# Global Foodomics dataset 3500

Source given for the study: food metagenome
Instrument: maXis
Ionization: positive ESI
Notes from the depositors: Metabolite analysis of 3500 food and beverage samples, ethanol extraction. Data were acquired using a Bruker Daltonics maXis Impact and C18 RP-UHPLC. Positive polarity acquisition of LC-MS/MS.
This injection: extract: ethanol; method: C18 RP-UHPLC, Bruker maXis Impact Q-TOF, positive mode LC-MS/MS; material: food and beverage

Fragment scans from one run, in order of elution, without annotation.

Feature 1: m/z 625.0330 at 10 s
393.970 <0.02>
455.986 <0.02>
475.994 <0.02>
477.990 <0.04>
540.006 <0.11>
558.016 <0.04>
622.029 <1.00>
623.032 <0.19>

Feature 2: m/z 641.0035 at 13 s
214.057 <0.17>
223.025 <0.41>
227.115 <0.26>
236.039 <0.16>
249.096 <0.18>
252.012 <0.36>
265.071 <0.15>
287.051 <0.77>
303.025 <1.00>
317.039 <0.20>

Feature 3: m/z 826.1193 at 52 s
132.101 <0.02>
146.060 <0.02>
188.070 <0.26>
189.074 <0.04>
203.139 <0.13>
205.098 <0.12>
622.029 <1.00>
623.032 <0.16>
624.033 <0.02>

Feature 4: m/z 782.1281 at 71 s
144.081 <1.00>
145.083 <0.13>
161.107 <0.23>
162.108 <0.02>
622.029 <0.23>
623.031 <0.03>

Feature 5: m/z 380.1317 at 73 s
194.067 <0.20>
217.083 <0.03>
221.076 <0.03>
222.062 <0.04>
245.077 <0.10>
275.089 <0.10>
302.099 <1.00>
303.102 <0.13>
330.091 <0.04>
348.105 <0.14>

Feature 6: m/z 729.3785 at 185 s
212.102 <0.74>
227.103 <0.21>
324.122 <0.29>
341.145 <1.00>
342.149 <0.19>
440.216 <0.98>
441.219 <0.20>
539.284 <0.45>
540.289 <0.23>
729.379 <0.47>

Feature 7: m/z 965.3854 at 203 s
212.103 <0.15>
296.123 <0.11>
345.105 <0.10>
393.176 <1.00>
394.180 <0.22>
458.189 <0.07>
508.203 <0.18>
555.206 <0.06>
573.217 <0.18>
965.388 <0.34>

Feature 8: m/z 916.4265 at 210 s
342.130 <0.51>
441.198 <0.35>
554.281 <0.18>
567.205 <0.17>
585.216 <0.24>
684.284 <1.00>
685.287 <0.40>
797.367 <0.62>
798.370 <0.25>
916.425 <0.52>

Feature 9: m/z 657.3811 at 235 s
171.111 <0.18>
199.108 <0.37>
227.102 <0.34>
326.173 <0.31>
328.150 <1.00>
399.225 <0.29>
427.217 <0.57>
428.220 <0.14>
526.285 <0.29>
657.383 <0.39>

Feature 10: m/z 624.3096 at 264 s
393.971 <0.02>
455.987 <0.02>
475.992 <0.02>
477.988 <0.05>
540.006 <0.11>
558.016 <0.04>
622.028 <1.00>

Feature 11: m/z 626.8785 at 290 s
477.996 <0.04>
540.006 <0.05>
541.016 <0.04>
542.008 <0.06>
559.017 <0.04>
560.008 <0.04>
622.033 <0.04>
623.032 <0.31>
624.033 <1.00>
625.035 <0.16>

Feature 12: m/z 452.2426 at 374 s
196.082 <0.03>
280.264 <1.00>
281.266 <0.22>
282.266 <0.03>
431.292 <0.04>
449.304 <0.03>
452.242 <0.38>

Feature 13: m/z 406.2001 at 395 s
130.088 <0.05>
195.077 <0.05>
406.199 <1.00>

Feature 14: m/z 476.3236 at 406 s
95.085 <0.05>
133.102 <0.04>
147.115 <0.04>
169.072 <0.38>
170.075 <0.06>
195.075 <0.32>
196.083 <1.00>
197.085 <0.11>
306.277 <0.04>
337.272 <0.13>

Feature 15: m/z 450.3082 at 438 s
169.073 <0.11>
195.075 <1.00>
196.081 <0.26>
320.268 <0.09>
338.284 <0.04>
406.270 <0.04>

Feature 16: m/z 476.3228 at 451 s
169.072 <0.10>
180.051 <0.04>
195.075 <1.00>
196.081 <0.36>
197.082 <0.04>
346.288 <0.06>
364.297 <0.10>
476.322 <0.08>

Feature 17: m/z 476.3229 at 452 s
169.070 <0.13>
180.049 <0.04>
195.074 <1.00>
196.080 <0.32>
197.082 <0.03>
346.285 <0.08>
364.299 <0.04>
476.316 <0.04>

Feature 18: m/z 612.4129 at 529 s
200.954 <0.03>
612.412 <1.00>

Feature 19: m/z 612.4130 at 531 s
301.208 <0.04>
612.414 <1.00>

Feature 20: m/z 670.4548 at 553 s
200.956 <0.05>
670.458 <1.00>

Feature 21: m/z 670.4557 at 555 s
184.075 <0.04>
200.951 <0.03>
670.456 <1.00>

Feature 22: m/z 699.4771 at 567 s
699.478 <1.00>

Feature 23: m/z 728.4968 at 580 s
184.073 <0.08>
200.953 <0.05>
728.495 <1.00>

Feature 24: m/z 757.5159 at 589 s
86.097 <0.02>
184.073 <1.00>
185.079 <0.02>
226.952 <0.04>
757.517 <0.35>

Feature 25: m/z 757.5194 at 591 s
184.072 <1.00>
185.074 <0.04>
757.518 <0.40>

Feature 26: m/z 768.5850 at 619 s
85.102 <0.04>
146.980 <0.15>
184.073 <1.00>
200.950 <0.04>
226.954 <0.12>
707.495 <0.05>
709.518 <0.22>
710.527 <0.09>
766.570 <0.05>
768.592 <0.14>

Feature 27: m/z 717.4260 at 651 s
137.098 <0.04>
193.158 <0.04>
216.923 <0.03>
226.954 <0.04>
441.215 <0.07>
442.225 <0.04>
497.280 <1.00>
498.283 <0.38>
717.425 <0.25>

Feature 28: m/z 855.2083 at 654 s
158.965 <0.02>
216.921 <0.02>
226.953 <0.03>
299.059 <0.02>
355.072 <0.04>
357.071 <0.03>
359.028 <0.02>
360.035 <0.02>
371.099 <0.02>
855.207 <1.00>

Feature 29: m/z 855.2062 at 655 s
184.883 <0.03>
216.922 <0.06>
226.951 <0.06>
299.061 <0.04>
355.071 <0.07>
356.080 <0.04>
855.207 <1.00>

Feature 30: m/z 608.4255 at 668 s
158.961 <0.05>
200.949 <0.18>
283.267 <0.04>
608.420 <1.00>

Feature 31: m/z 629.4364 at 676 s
90.976 <0.03>
158.961 <0.03>
226.949 <0.05>
561.449 <1.00>
562.454 <0.37>
563.453 <0.10>

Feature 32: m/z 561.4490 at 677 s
90.978 <0.07>
158.963 <0.05>
226.949 <0.07>
559.513 <0.42>
561.450 <1.00>

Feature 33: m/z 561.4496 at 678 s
158.960 <0.03>
559.516 <0.27>
561.447 <1.00>

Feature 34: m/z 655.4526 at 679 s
90.977 <0.05>
216.924 <0.03>
299.203 <0.02>
321.238 <0.03>
587.466 <1.00>
588.469 <0.46>
589.475 <0.08>

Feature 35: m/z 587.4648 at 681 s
226.953 <0.03>
587.463 <1.00>

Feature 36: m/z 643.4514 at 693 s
90.979 <0.05>
200.951 <0.07>
575.465 <1.00>
576.468 <0.47>
577.479 <0.09>
640.450 <0.04>
640.499 <0.15>
641.503 <0.06>

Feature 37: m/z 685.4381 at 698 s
549.452 <0.04>
685.436 <1.00>

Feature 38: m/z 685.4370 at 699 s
685.436 <1.00>

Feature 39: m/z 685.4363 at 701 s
685.436 <1.00>

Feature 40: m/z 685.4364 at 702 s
685.437 <1.00>

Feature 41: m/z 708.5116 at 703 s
439.202 <0.21>
495.267 <0.77>
496.267 <0.29>
551.327 <0.90>
552.338 <0.41>
607.391 <1.00>
608.395 <0.48>
639.492 <0.15>
663.455 <0.85>
664.457 <0.46>

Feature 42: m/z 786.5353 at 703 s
123.090 <0.16>
124.086 <1.00>
125.083 <0.26>
126.091 <0.03>
495.266 <0.04>
551.324 <0.06>
607.391 <0.04>
663.459 <0.04>
664.456 <0.04>

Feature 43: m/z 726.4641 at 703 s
685.436 <1.00>
686.440 <0.50>
687.443 <0.10>

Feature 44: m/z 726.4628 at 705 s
685.436 <1.00>
686.440 <0.50>
687.443 <0.11>

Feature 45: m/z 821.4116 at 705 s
155.082 <0.04>
162.100 <0.05>
163.098 <0.04>
589.476 <0.05>
685.437 <1.00>
686.446 <0.47>
687.445 <0.11>
688.445 <0.05>

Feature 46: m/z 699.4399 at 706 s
90.976 <0.05>
158.961 <0.06>
563.466 <1.00>
564.464 <0.39>
565.472 <0.08>
628.504 <0.04>
696.126 <0.13>
696.452 <0.08>
697.140 <0.06>
697.461 <0.04>

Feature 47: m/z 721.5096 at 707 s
589.481 <0.32>
590.490 <0.10>
685.434 <1.00>
686.442 <0.11>
721.512 <0.05>

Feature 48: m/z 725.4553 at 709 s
90.976 <0.03>
589.479 <1.00>
590.483 <0.41>
591.486 <0.10>
685.436 <0.66>
686.443 <0.24>
687.438 <0.04>

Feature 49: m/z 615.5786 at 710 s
613.558 <0.03>
615.582 <1.00>

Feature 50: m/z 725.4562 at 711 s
90.976 <0.07>
589.482 <1.00>
590.487 <0.37>
591.484 <0.06>
685.437 <0.55>
686.441 <0.25>
687.462 <0.03>

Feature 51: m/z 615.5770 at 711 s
613.343 <0.03>
615.582 <1.00>

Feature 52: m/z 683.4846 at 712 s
90.976 <0.03>
299.195 <0.02>
615.497 <1.00>
616.499 <0.44>
617.503 <0.11>

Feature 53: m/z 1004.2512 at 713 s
355.070 <0.09>
1004.245 <1.00>

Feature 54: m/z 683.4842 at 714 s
90.977 <0.03>
615.496 <1.00>
616.500 <0.40>
617.501 <0.08>

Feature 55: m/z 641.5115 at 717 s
283.262 <0.05>
641.511 <1.00>

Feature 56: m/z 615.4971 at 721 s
613.558 <0.05>
615.498 <1.00>

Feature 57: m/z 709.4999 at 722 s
90.977 <0.03>
641.512 <1.00>
642.515 <0.41>
643.515 <0.10>
644.524 <0.02>
705.801 <0.02>

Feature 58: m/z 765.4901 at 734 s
158.964 <0.05>
226.952 <0.13>
629.513 <1.00>
630.513 <0.56>
631.517 <0.11>
763.847 <0.06>

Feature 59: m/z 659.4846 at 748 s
591.496 <1.00>
592.500 <0.49>
593.500 <0.10>
657.782 <0.04>

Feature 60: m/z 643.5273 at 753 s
643.528 <1.00>

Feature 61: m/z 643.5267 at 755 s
641.348 <0.02>
643.528 <1.00>

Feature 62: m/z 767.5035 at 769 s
226.951 <0.07>
631.529 <1.00>
632.527 <0.41>
633.540 <0.06>
643.523 <0.06>
763.843 <0.19>
764.175 <0.18>
764.508 <0.16>

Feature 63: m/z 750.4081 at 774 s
709.382 <1.00>
710.384 <0.52>
711.380 <0.46>
712.384 <0.16>

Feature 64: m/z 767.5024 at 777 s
158.964 <0.08>
226.950 <0.15>
631.527 <1.00>
632.531 <0.44>
633.538 <0.09>
764.179 <0.05>
765.543 <0.06>

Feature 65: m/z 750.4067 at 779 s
709.381 <1.00>
710.384 <0.45>
711.381 <0.47>
712.384 <0.18>
713.388 <0.03>

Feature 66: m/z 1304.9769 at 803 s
282.881 <0.08>
622.027 <0.05>
701.962 <1.00>
702.969 <0.18>
703.962 <0.44>
704.966 <0.09>
705.981 <0.08>
713.957 <0.05>
1304.973 <0.10>

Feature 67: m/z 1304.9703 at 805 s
248.902 <0.04>
282.883 <0.04>
622.028 <0.07>
701.961 <1.00>
702.968 <0.15>
703.960 <0.50>
704.975 <0.07>
711.955 <0.11>
713.960 <0.06>
1304.972 <0.16>

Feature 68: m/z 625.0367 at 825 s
475.994 <0.02>
477.989 <0.04>
540.006 <0.10>
558.017 <0.04>
622.029 <1.00>
623.031 <0.19>

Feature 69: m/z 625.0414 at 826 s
393.970 <0.02>
475.994 <0.02>
477.988 <0.04>
540.006 <0.12>
558.015 <0.04>
622.029 <1.00>
623.032 <0.18>
